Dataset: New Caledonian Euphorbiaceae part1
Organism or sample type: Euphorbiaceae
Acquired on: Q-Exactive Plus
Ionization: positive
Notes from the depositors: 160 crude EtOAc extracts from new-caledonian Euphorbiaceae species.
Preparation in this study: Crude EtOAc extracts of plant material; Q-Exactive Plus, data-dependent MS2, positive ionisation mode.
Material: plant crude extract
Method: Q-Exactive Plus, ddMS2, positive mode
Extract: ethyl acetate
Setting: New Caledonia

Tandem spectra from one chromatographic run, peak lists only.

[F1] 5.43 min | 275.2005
# S, >50%
133.101; 275.200; 105.070; 147.117; 119.086
# M, 15-50%
91.055; 81.070; 145.101; 131.085; 93.070; 95.086; 67.055; 159.117; 107.086; 69.070; 83.086; 121.101; 55.055
# W, <15%
79.055; 161.132; 257.190; 173.132

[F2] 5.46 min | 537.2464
# S, >50%
111.005; 231.099
# M, 15-50%
119.086
# W, <15%
275.088; 175.148; 285.146; 159.117; 519.232; 121.065; 183.944; 173.132; 326.894; 351.818; 95.086

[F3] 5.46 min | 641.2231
# S, >50%
581.202; 563.192
# M, 15-50%
503.170; 531.163; 521.183; 549.173; 547.158; 582.203
# W, <15%
411.107; 487.137; 564.193; 505.151; 485.157; 533.179; 455.133; 545.180; 550.181; 513.152; 522.181; 281.099; 471.141; 163.039

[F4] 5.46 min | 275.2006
# S, >50%
93.070; 133.101; 105.070; 147.117; 119.086; 275.200; 135.117; 107.086; 81.070; 121.101; 79.055; 95.086; 91.055
# M, 15-50%
67.055; 69.070; 55.055; 145.101; 109.101; 159.117; 149.132; 131.085; 161.132

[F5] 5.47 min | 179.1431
# S, >50%
179.143; 95.086; 83.086
# M, 15-50%
109.101; 123.080; 55.055; 69.070; 81.070; 161.132; 109.065; 121.101; 119.086; 107.086; 137.096; 93.070; 151.148; 67.055; 91.055
# W, <15%
155.974; 105.070; 97.065; 111.081

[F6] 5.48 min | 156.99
# S, >50%
115.964
# M, 15-50%
74.938; 133.975; 125.003
# W, <15%
106.992; 92.948; 97.008; 78.997; 110.071; 116.972; 72.938; 156.990; 64.056; 113.964; 142.078; 116.960; 114.966

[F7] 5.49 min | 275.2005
# S, >50%
275.200; 133.101; 147.117; 105.070; 119.086; 91.055
# M, 15-50%
81.070; 95.086; 145.101; 93.070; 67.055; 107.086; 159.117; 161.132; 131.085; 69.070; 55.055; 121.101; 173.132; 79.055; 83.086
# W, <15%
135.117

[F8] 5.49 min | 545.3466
# S, >50%
229.120; 459.107
# M, 15-50%
487.103; 471.108; 427.081; 470.097; 329.172
# W, <15%
429.096; 445.090; 460.109; 245.150; 456.083; 261.146; 441.095; 413.265; 161.057; 203.104; 488.105; 327.194; 179.104; 446.096; 395.260

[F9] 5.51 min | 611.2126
# S, >50%
423.107; 533.180; 515.170
# M, 15-50%
473.160; 381.096; 477.117; 179.070; 363.085; 491.171; 455.149; 534.185; 459.104
# W, <15%
441.116; 516.174; 424.110; 551.190; 487.171; 474.164; 271.023; 593.199; 445.162; 483.143

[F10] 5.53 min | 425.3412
# S, >50%
95.086; 109.101; 161.132; 159.117; 147.117; 121.101; 149.132; 145.101; 107.086; 133.101; 201.163
# M, 15-50%
135.117; 189.163; 173.132; 81.070; 119.086; 175.148; 163.148; 123.117; 203.143; 191.143; 187.148

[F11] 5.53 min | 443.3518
# S, >50%
149.132; 109.101; 95.086; 123.117; 107.086; 121.101
# M, 15-50%
167.143; 147.117; 159.117; 69.070; 135.117; 81.070; 133.101; 161.132; 177.163; 127.112; 93.070; 97.065; 119.086; 145.101; 97.101; 173.132

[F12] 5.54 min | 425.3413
# S, >50%
95.086; 109.101; 147.117; 161.132; 159.117; 121.101; 149.132; 107.086; 133.101; 145.101
# M, 15-50%
135.117; 119.085; 163.148; 175.148; 173.132; 81.070; 189.163; 201.163; 85.065; 191.143; 187.148; 203.143

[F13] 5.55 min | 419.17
# S, >50%
335.148; 377.159; 167.070; 359.148
# M, 15-50%
168.078; 345.133; 369.132; 373.127; 192.078; 299.127; 354.109; 327.122; 331.117; 344.125; 330.109; 355.117; 303.122; 313.107
# W, <15%
317.138; 336.151; 193.086; 139.075

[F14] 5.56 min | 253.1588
# S, >50%
235.148; 197.096; 185.096
# M, 15-50%
211.112; 209.132; 230.078; 193.101; 253.159; 169.101
# W, <15%
220.124; 195.080; 211.147; 236.151; 198.099; 210.103; 209.098; 225.128; 215.056; 212.116; 167.086; 210.138; 155.975

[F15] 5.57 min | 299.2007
# S, >50%
213.127; 173.096; 211.112
# M, 15-50%
187.112; 199.112; 281.190; 225.127; 201.127; 197.096
# W, <15%
185.096; 147.080; 239.143; 241.159; 83.086; 215.143; 299.200; 55.055; 99.081; 95.086; 109.102; 159.080; 227.143

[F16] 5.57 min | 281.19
# S, >50%
211.112; 281.190; 225.127; 173.096
# M, 15-50%
109.101; 187.112; 95.086; 239.143; 197.096; 185.096; 199.112; 252.151; 147.080
# W, <15%
83.086; 69.070; 212.116; 266.166; 253.158; 226.132; 238.135; 171.080; 81.070

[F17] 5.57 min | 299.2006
# S, >50%
213.127; 173.096; 211.112
# M, 15-50%
187.112; 214.131; 199.112; 225.127; 281.190; 201.127; 212.116; 185.096
# W, <15%
147.080; 83.086; 174.100; 188.115; 239.143; 99.081; 197.096; 215.143; 171.080; 85.065; 200.114

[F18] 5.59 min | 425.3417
# S, >50%
109.101; 95.086; 121.101; 107.086; 159.117; 147.117; 161.132; 135.117; 145.101; 149.133; 81.070
# M, 15-50%
133.101; 163.148; 119.086; 201.163; 175.148; 105.070; 173.133; 189.163; 93.070; 187.149; 69.071

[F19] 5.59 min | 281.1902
# S, >50%
211.112; 225.127; 281.190; 173.096
# M, 15-50%
95.086; 109.101; 187.112; 197.096; 212.115; 239.143; 185.096; 199.111; 252.150; 147.080; 226.131; 69.070; 83.086; 253.157; 55.055
# W, <15%
81.070; 171.081; 231.899

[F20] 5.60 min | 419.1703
# S, >50%
335.149; 377.159; 167.070; 359.149
# M, 15-50%
168.078; 345.133; 369.133; 373.129; 192.078; 299.127; 344.125; 327.124; 354.109; 330.110; 303.122; 313.107; 139.075; 355.117
# W, <15%
378.163; 331.116; 317.137; 193.085

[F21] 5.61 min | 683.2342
# S, >50%
393.097; 563.191; 485.160
# M, 15-50%
545.181; 605.203; 503.170
# W, <15%
379.080; 411.107; 564.193; 394.099; 486.161; 471.140; 531.164; 546.185; 513.153; 453.130; 179.071; 285.039; 361.069; 107.086; 439.103; 606.201

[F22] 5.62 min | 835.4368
# S, >50%
835.437; 527.284; 384.226
# M, 15-50%
807.440; 670.356; 528.287; 642.362
# W, <15%
430.231; 385.231; 688.365; 412.222; 808.441; 281.126; 446.206; 465.286; 509.275; 643.365; 671.365; 549.306; 481.275; 191.116; 117.980

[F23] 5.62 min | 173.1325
# S, >50%
173.132
# W, <15%
158.109; 145.101; 131.086; 119.086; 171.117; 144.094; 159.112; 146.105; 149.940; 128.951; 67.055; 150.965; 131.930; 143.085; 132.089; 105.070; 133.101; 132.955

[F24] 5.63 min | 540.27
# S, >50%
111.005
# M, 15-50%
119.086
# W, <15%
63.974; 215.104; 175.148; 285.146; 540.265; 277.104; 112.009; 63.970; 451.242; 105.070; 287.162; 216.109; 147.116; 143.085; 93.070; 107.086; 120.089; 69.070; 159.117; 286.150

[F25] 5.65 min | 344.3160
# S, >50%
60.045; 88.076
# M, 15-50%
282.279
# W, <15%
300.289; 270.279; 95.086; 81.070; 83.086; 69.071; 264.268; 57.070; 252.268; 67.055; 283.282; 109.101; 56.050; 97.102; 70.066; 121.101; 71.086; 86.061; 254.285

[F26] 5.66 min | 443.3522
# S, >50%
95.086; 109.101; 121.101; 107.086; 135.117
# M, 15-50%
81.070; 149.132; 147.117; 177.163; 133.101; 161.132; 145.101; 175.148; 123.117; 159.117; 119.086; 187.148; 173.132; 137.132; 189.163; 93.070; 201.164

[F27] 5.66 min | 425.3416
# S, >50%
95.086; 109.101; 121.101; 107.086; 81.070; 203.179; 123.117
# M, 15-50%
135.117; 133.101; 161.132; 147.117; 189.164; 119.086; 159.117; 93.070; 173.133; 217.195; 149.133; 175.148; 69.071; 163.148; 137.132

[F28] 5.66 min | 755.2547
# S, >50%
535.160; 503.133; 517.149; 519.126; 579.186
# M, 15-50%
545.143; 561.176; 593.200; 577.169; 485.128; 563.152; 491.133; 621.198; 163.039; 611.211; 63.930; 529.151; 501.154; 487.142; 536.163; 409.090; 543.165

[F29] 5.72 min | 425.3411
# S, >50%
149.132; 123.117; 109.101; 95.086; 121.101; 69.070; 107.086; 167.143; 81.070
# M, 15-50%
93.070; 97.065; 147.117; 133.101; 97.101; 161.132; 71.086; 119.086; 135.117; 145.101; 173.132; 159.117; 189.163

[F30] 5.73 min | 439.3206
# S, >50%
95.086; 107.086; 121.101; 109.101; 189.163
# M, 15-50%
119.085; 81.070; 135.117; 133.101; 147.117; 203.179; 123.117; 137.132; 149.132; 161.132; 145.101; 159.117; 177.163; 69.071; 173.132; 93.070; 185.132
